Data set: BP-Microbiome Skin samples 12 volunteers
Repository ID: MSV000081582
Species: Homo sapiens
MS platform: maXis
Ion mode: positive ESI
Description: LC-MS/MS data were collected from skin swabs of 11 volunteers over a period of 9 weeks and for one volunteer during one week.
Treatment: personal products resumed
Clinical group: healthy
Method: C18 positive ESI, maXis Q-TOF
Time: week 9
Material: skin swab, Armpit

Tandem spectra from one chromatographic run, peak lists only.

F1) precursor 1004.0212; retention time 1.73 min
strong (>30%): 943.996 944.991
medium (5-30%): 80.950 378.914 421.961 511.855 703.084 787.577 789.732 790.352 828.909 834.034 931.080 931.389 935.641 939.780 946.000 956.669

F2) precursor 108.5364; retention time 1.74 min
strong (>30%): 87.008 95.013 98.013 105.014

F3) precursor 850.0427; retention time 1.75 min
strong (>30%): 83.022 135.001 236.960 693.183 808.003 809.012
medium (5-30%): 217.077 228.911 248.922 471.962 649.946 660.392 671.071 675.962 685.157 693.994 793.491 850.039

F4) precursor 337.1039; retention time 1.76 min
strong (>30%): 116.071 138.067 242.996 249.026 294.093 313.064 319.132 319.281 328.948
medium (5-30%): 330.326

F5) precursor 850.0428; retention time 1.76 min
strong (>30%): 245.008 288.059 319.923 529.998 581.866 610.776 674.056 707.170 711.946 721.792 723.732 803.073 808.003 808.976 850.046
medium (5-30%): 693.984 741.477 847.933

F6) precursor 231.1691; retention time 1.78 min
strong (>30%): 231.171
medium (5-30%): 109.103 115.844 132.102 168.068 213.170 214.103 215.005 215.125 229.155

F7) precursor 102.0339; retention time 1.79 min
strong (>30%): 79.020 88.023 97.027
medium (5-30%): 97.869

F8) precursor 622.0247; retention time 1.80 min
strong (>30%): 266.916 285.954 346.967 417.099 420.129 592.449 603.474 622.023
medium (5-30%): 175.035 262.949 289.938 388.102 558.006 576.904 581.799 592.797 600.435 619.647

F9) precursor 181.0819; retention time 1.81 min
strong (>30%): 88.873 99.045 112.957 113.969 124.049 139.010 141.952 145.933 145.952 158.978 159.967 163.012 165.087 177.977 181.079
medium (5-30%): 97.966 131.974 141.969

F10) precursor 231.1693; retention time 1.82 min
strong (>30%): 119.952 132.105 189.022 191.000 211.956 213.153 218.053 231.173
medium (5-30%): 97.073 121.028 167.949 185.166 195.135 197.078 213.185

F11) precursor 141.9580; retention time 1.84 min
strong (>30%): 97.064 101.071 124.952 125.056
medium (5-30%): 81.063 102.067

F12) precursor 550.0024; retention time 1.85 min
strong (>30%): 256.965 359.245 451.545 498.194 526.995
medium (5-30%): 151.976 314.822 321.858 417.014 488.911 499.482 503.194 505.784 510.116 527.480 531.015 535.012 536.756

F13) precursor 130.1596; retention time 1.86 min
strong (>30%): 99.512 130.158
medium (5-30%): 86.101 89.511 98.511 99.534 107.516 111.966

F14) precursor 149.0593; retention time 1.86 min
strong (>30%): 106.969 130.008 149.058
medium (5-30%): 122.020 145.137

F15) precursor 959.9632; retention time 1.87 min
strong (>30%): 285.094 481.031 585.170 922.010 959.969
medium (5-30%): 247.932 248.094 452.914 518.053 675.348 691.954 745.337 817.827 842.887 844.961 892.248 957.986 958.035

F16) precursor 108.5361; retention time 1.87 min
strong (>30%): 97.516 98.015 98.512
medium (5-30%): 97.569

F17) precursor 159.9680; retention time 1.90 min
strong (>30%): 97.978 102.971 113.961 125.985 131.975 136.950 141.957 148.975 159.967
medium (5-30%): 114.935

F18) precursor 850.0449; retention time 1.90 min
strong (>30%): 273.090 299.930 563.018 807.997 847.922
medium (5-30%): 83.020 209.935 210.921 284.008 346.967 504.573 523.947 630.067 695.997 713.788 761.844 783.171 786.329

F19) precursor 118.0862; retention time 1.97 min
strong (>30%): 118.085
medium (5-30%): 98.964

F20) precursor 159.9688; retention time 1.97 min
strong (>30%): 95.085 97.967 105.067 108.949 119.048 131.973 141.094 142.963 159.971
medium (5-30%): 113.965 141.960 143.997

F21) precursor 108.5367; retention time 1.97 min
strong (>30%): 86.005 86.981 87.003 90.948 98.011 104.016
medium (5-30%): 98.899 99.136

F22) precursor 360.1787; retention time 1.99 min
strong (>30%): 102.089 105.032 132.097 163.074 164.079 187.111 258.165 298.873 312.867
medium (5-30%): 106.035 349.221

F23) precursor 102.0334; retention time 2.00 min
strong (>30%): 79.018 88.020 97.030
medium (5-30%): 97.053

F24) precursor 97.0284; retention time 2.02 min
strong (>30%): 97.008 97.039 97.075

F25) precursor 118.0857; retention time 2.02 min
strong (>30%): 118.085
medium (5-30%): 116.972 117.920 117.970

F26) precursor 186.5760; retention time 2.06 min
strong (>30%): 79.055 111.077 139.019 145.991 151.042 165.042 166.058 166.102 169.967 172.997 175.046 175.067 184.077 185.023
medium (5-30%): 116.970 131.983 132.965 166.169

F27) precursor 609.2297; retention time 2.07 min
strong (>30%): 203.005 217.100 230.038 232.990 267.020 283.998 297.140 308.994 311.031 328.969 332.230 333.158 365.029 367.037 395.078 497.125
medium (5-30%): 552.118 606.353

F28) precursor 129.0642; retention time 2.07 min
strong (>30%): 110.992 129.067

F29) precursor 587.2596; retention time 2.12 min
strong (>30%): 231.058 268.103 270.073 274.883 279.082 284.182 286.109 297.140 313.108 313.230 334.015 373.098 376.431 386.268 392.154 450.186 459.183 587.265

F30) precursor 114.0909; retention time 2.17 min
strong (>30%): 95.085 114.090

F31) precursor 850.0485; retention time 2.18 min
strong (>30%): 165.048 265.062 288.019 289.008 402.995 410.992 431.021 432.922 486.019 531.221 642.997 696.181 753.255 807.992 808.000 809.003 815.186 847.679

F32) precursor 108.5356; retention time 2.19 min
strong (>30%): 95.012 98.512
medium (5-30%): 89.961

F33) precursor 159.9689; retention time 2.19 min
strong (>30%): 131.976 159.971
medium (5-30%): 97.966 112.957 113.963 135.061 141.094 141.960 143.068

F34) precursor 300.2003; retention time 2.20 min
strong (>30%): 283.173
medium (5-30%): 89.056 107.075 129.065 133.087 141.056 163.080 177.112 194.068 214.889 219.103 239.178 239.236 241.156 249.111 255.896 283.265 286.991

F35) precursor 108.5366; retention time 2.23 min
strong (>30%): 90.948 96.010 98.015
medium (5-30%): 96.906 99.967

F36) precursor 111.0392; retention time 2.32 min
strong (>30%): 98.513 99.009 99.532
medium (5-30%): 91.419

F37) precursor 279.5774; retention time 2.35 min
strong (>30%): 110.033 158.991 167.070 170.066 171.092 185.007 194.059 204.080 211.051 225.120 238.057 244.054 252.056 253.134 259.068 263.172 268.069 277.072

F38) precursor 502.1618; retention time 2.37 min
strong (>30%): 502.160
medium (5-30%): 110.071 127.033 154.096 231.911 317.083 318.079 318.114 357.100 363.087 387.045 401.125 458.367 459.231 481.101 483.087 487.185 500.242

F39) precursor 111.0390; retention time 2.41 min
strong (>30%): 87.005 88.028 99.015

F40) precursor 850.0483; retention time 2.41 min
strong (>30%): 199.107 227.923 302.145 359.177 363.238 369.180 372.921 374.878 412.920 498.110 609.863 623.046 696.012 765.140 778.372 808.010 847.852 848.350

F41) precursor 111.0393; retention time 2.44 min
strong (>30%): 87.003 89.978 96.010 99.013

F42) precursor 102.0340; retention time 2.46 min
strong (>30%): 88.023 90.331 90.526 97.030
medium (5-30%): 90.376 99.530

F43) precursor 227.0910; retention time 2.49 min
strong (>30%): 95.083 140.047 149.060 151.115 155.068 156.075 169.121 181.048 182.050 184.134 193.122 209.186 210.081 227.089

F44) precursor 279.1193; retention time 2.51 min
strong (>30%): 113.065 120.080 121.924 150.027 151.078 192.090 205.095 220.931 233.125 243.117 244.153 249.152 261.170 279.120
medium (5-30%): 149.026 155.092 167.031 218.106

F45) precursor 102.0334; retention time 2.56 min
strong (>30%): 79.022 88.022 97.000 97.030

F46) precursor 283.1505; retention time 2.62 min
strong (>30%): 99.987 105.034 109.064 110.978 113.063 144.033 177.095 184.046 243.092 261.022 267.186 281.134 281.241 283.150
medium (5-30%): 110.856

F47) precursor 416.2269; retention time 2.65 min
strong (>30%): 113.075 133.084 137.057 158.077 169.056 177.111 202.103 203.130 206.938 216.120 218.136 257.138 274.053 284.155 323.087 330.905 373.913 416.224

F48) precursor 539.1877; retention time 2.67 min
strong (>30%): 181.053 469.560 539.184
medium (5-30%): 175.040 219.067 224.929 253.143 271.093 283.098 295.154 322.862 324.052 328.181 343.123 344.003 374.997 379.143 526.982

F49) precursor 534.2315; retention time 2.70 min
strong (>30%): 134.042 179.079 181.053 195.116 233.114 247.926 297.112 315.123 350.832 361.142 370.006 396.128 435.059 481.175 531.285 532.354
medium (5-30%): 89.871 272.092

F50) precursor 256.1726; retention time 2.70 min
strong (>30%): 95.085 111.080 125.092 147.076 163.154 173.123 184.067 185.056 197.112 223.203 239.149 239.181 240.153
medium (5-30%): 206.027 239.120 240.067

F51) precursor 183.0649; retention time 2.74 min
strong (>30%): 95.048 113.971 123.042 140.043 141.047 143.992 147.066 155.071 159.969 159.988 183.062
medium (5-30%): 97.974 131.974 141.957 156.072 156.203

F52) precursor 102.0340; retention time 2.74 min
strong (>30%): 88.024 91.030 91.937

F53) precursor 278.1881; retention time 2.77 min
strong (>30%): 86.099 105.067 120.076 123.116 146.058 159.119 173.099 178.998 187.067 193.069 205.081 215.122 223.069 231.061 233.129 234.132 243.157 251.063

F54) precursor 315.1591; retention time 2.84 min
strong (>30%): 120.080 137.055 149.058 150.061 154.912 169.067 205.101 211.075 225.094 237.093 242.129 245.014 270.936 278.136 279.133 297.087 297.145 297.254

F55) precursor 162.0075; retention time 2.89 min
strong (>30%): 99.043 125.982 127.076 143.999 157.975 162.005
medium (5-30%): 109.843 139.994

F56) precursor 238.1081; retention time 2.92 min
strong (>30%): 91.058 120.085 121.080 131.082 133.093 170.102 174.124 181.119 184.991 192.097 193.102 219.103 238.110
medium (5-30%): 166.084 176.118 197.006

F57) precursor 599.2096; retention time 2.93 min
strong (>30%): 205.041 599.210
medium (5-30%): 182.061 203.070 233.091 262.933 266.180 337.110 341.093 343.112 357.044 357.130 402.117 518.950 550.522 557.147 568.716 569.210

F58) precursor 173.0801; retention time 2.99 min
strong (>30%): 85.066 109.103 119.087 127.080 128.080 155.075 160.053 173.077
medium (5-30%): 95.085 127.159 137.095 155.149 156.072

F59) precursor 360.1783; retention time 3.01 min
strong (>30%): 163.074 301.099 319.097
medium (5-30%): 107.067 162.066 164.083 169.100 174.061 181.052 182.063 190.095 207.098 227.167 287.125 311.066 315.114 341.133 341.236

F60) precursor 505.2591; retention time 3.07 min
strong (>30%): 99.085 109.103 119.081 163.075 175.149 193.164 211.167 212.172 215.099 247.104 279.097 325.134 354.105 374.224 375.221 412.221 436.088 498.998
